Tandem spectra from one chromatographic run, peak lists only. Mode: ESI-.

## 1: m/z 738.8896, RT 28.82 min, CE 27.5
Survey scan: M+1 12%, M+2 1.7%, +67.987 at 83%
[91.9747,100]|[112.9876,46]|[91.9802,32]|[352.4317,22]|[178.9394,22]|[70.9611,21]|[82.0116,19]|[87.9584,19]|[67.9107,19]

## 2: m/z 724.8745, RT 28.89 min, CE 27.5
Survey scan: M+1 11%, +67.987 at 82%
[91.9768,100]|[112.9869,64]|[248.9617,34]|[490.6949,32]|[75.0263,27]

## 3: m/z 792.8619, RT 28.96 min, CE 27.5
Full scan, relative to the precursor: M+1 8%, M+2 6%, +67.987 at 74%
[91.9725,100]|[112.9870,100]|[316.9476,81]|[248.9615,79]|[91.9785,74]|[180.9744,55]|[742.3671,53]|[245.9388,52]|[117.1537,44]|[90.0088,44]

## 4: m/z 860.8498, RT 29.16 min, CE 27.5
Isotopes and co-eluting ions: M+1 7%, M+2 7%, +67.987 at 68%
[91.9760,100]|[248.9609,100]|[112.9873,71]|[474.5735,38]|[345.3884,29]|[64.9611,28]

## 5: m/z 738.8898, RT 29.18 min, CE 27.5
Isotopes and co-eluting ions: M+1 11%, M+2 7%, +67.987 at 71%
[91.9733,100]|[112.9870,44]|[600.8585,43]|[286.8176,38]|[646.8170,37]|[435.9759,36]|[223.8122,33]|[216.2741,31]

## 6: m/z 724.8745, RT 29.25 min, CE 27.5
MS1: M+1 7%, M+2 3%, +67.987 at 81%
[91.9771,100]|[112.9874,64]|[248.9616,52]|[470.2152,30]

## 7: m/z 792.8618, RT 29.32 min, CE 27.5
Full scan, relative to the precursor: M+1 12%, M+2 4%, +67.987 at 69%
[91.9779,100]|[112.9875,78]|[248.9609,74]|[91.9716,61]|[620.9197,42]|[463.5377,40]|[357.2326,37]|[153.1284,36]|[714.7789,36]|[302.0453,35]|[234.1191,33]|[269.9850,33]|[109.8660,30]

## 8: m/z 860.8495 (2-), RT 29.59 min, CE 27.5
[316.9474,100]|[248.9607,89]|[1208.3510,28]|[786.2739,25]|[384.9343,23]|[524.3167,22]|[270.4078,21]|[215.2400,16]|[180.8872,14]|[204.6783,14]|[194.8692,14]|[162.8050,14]|[200.9582,13]|[146.3004,11]

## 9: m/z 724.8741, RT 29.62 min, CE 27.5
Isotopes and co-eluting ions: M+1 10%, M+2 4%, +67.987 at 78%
[91.9744,100]|[248.9614,33]|[91.9799,27]|[59.0526,22]

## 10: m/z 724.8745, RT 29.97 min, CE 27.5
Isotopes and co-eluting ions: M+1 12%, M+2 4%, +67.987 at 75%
[91.9773,100]|[112.9875,83]|[248.9619,49]|[415.1080,43]|[406.7924,36]

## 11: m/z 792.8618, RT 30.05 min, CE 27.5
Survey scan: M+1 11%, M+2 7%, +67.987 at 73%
[91.9783,100]|[112.9877,91]|[91.9723,81]|[248.9618,79]|[212.1292,54]|[246.9511,50]|[409.4525,46]|[629.7114,42]

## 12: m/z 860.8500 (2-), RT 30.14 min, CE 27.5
[248.9615,100]|[316.9482,59]|[1032.5576,27]|[1303.6589,26]|[840.8105,23]|[1055.3436,23]|[554.9153,21]|[554.2702,21]|[354.2264,20]|[191.5156,18]|[187.6042,16]|[182.9975,14]|[118.9776,9]

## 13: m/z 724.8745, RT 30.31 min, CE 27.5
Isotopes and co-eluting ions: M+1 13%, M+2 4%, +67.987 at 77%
[91.9780,100]|[91.9722,91]|[248.9610,66]|[112.9872,53]|[639.5166,52]|[649.9230,48]|[378.0040,47]|[411.0253,44]|[381.6710,42]|[512.6072,41]|[201.7602,40]|[140.8860,39]|[162.1836,38]|[135.1445,38]|[56.0257,34]

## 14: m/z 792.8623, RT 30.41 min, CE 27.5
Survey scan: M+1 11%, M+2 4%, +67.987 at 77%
[248.9604,100]|[91.9729,74]|[112.9871,64]|[180.9747,42]|[782.5231,40]|[661.9937,39]|[180.8319,36]|[123.0471,35]|[198.2095,35]|[88.0137,34]|[76.8941,32]

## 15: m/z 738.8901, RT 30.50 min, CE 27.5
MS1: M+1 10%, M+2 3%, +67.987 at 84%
[91.9770,100]|[91.9711,41]|[112.9873,37]|[97.9723,32]|[147.1274,27]|[99.0870,27]|[90.9475,27]|[139.0946,25]

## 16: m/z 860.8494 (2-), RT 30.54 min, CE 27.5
[248.9608,100]|[316.9472,69]|[384.9352,31]|[609.1824,28]|[713.0601,24]|[180.9743,21]|[272.5656,17]|[187.7937,17]|[135.5642,15]|[132.7597,12]|[121.9644,11]

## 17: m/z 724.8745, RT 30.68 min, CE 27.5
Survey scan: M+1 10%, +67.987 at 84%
[91.9755,100]|[248.9602,60]|[112.9873,44]|[564.6289,29]|[593.0285,28]|[72.0401,28]|[101.0386,25]|[496.8650,25]|[250.9624,24]|[138.8230,24]|[530.6379,22]

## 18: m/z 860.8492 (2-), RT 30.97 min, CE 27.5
[248.9610,100]|[316.9486,70]|[1715.1244,34]|[500.9671,29]|[870.6968,27]|[639.0268,27]|[323.1042,26]|[180.9739,25]|[619.3054,24]|[322.5670,23]|[338.8806,22]|[284.9075,21]|[240.5491,21]|[197.7611,19]|[164.9604,18]|[153.2953,18]|[166.9080,18]|[146.2738,17]|[125.3453,15]|[129.4319,15]

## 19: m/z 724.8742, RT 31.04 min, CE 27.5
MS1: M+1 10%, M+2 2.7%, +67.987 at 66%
[91.9761,100]|[112.9873,61]|[248.9621,37]|[688.8589,33]|[382.7315,31]|[78.9088,28]

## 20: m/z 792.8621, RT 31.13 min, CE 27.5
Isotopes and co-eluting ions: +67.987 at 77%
[91.9767,100]|[112.9872,33]|[248.9613,27]|[139.0109,26]|[141.9782,25]

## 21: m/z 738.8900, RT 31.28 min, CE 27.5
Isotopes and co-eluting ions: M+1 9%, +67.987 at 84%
[91.9773,100]|[112.9869,55]|[209.8854,45]|[380.7300,37]|[309.8516,36]

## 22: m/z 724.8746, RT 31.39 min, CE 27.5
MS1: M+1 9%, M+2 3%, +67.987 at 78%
[91.9731,100]|[112.9872,74]|[722.1002,45]|[195.8517,40]|[692.9974,36]|[193.1095,32]|[148.1776,32]|[159.1134,31]|[54.0107,25]

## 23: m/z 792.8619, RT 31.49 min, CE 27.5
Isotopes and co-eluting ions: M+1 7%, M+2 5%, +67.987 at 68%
[91.9731,100]|[112.9872,47]|[180.9736,45]|[248.9613,44]|[207.1703,31]|[298.0911,30]|[123.9899,29]|[59.9689,26]

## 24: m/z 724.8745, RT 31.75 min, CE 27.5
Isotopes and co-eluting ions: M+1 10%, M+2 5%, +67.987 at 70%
[91.9751,100]|[248.9608,54]|[112.9874,54]|[423.7171,33]|[293.1303,27]|[160.0831,23]

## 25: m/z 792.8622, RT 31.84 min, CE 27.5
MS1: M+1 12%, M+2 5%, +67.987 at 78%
[91.9755,100]|[248.9598,46]|[112.9872,39]|[734.6248,28]|[106.9117,26]|[533.4325,25]|[541.5027,23]|[224.0428,23]|[246.9607,20]

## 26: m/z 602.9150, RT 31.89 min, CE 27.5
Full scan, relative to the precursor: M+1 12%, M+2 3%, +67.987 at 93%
[91.9752,100]|[112.9873,55]|[463.8998,36]|[221.9886,35]|[348.3748,32]|[161.0743,32]|[102.0464,30]|[223.1211,29]|[140.9516,28]|[53.0608,24]

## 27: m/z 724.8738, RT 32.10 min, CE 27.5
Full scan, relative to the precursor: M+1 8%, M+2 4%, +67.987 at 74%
[91.9770,100]|[112.9871,71]|[91.9718,39]|[596.2738,35]|[180.9766,35]|[248.9611,34]|[264.8845,34]|[100.1127,31]|[52.0474,29]|[109.0038,26]|[63.0757,25]

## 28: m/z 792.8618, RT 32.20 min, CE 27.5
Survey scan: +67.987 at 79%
[91.9752,100]|[112.9874,40]|[180.9748,33]|[409.3712,32]|[673.0556,29]|[248.9598,26]|[87.9116,25]|[87.0865,22]|[57.0065,20]

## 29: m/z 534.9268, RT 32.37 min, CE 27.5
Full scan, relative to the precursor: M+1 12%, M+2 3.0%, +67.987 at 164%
[91.9751,100]|[151.9634,49]|[154.6657,46]|[238.9028,40]|[256.4886,39]|[258.6922,36]|[65.2514,32]|[73.5984,30]

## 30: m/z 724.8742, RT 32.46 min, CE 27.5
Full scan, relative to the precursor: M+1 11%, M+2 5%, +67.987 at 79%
[91.9742,100]|[112.9871,63]|[248.9593,41]|[393.2949,35]|[59.8944,33]|[85.0770,31]|[71.0882,27]

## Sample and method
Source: Mus musculus
Acquired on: Thermo Q Exactive Orbitrap
Medium: control diet
Material: blood plasma
Treatment: vehicle
This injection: diet: ctrl; sample source: Plasma; chromatography: Reversed phase; Thermo Acclaim C30 (150 x 2.1mm,3um)
Data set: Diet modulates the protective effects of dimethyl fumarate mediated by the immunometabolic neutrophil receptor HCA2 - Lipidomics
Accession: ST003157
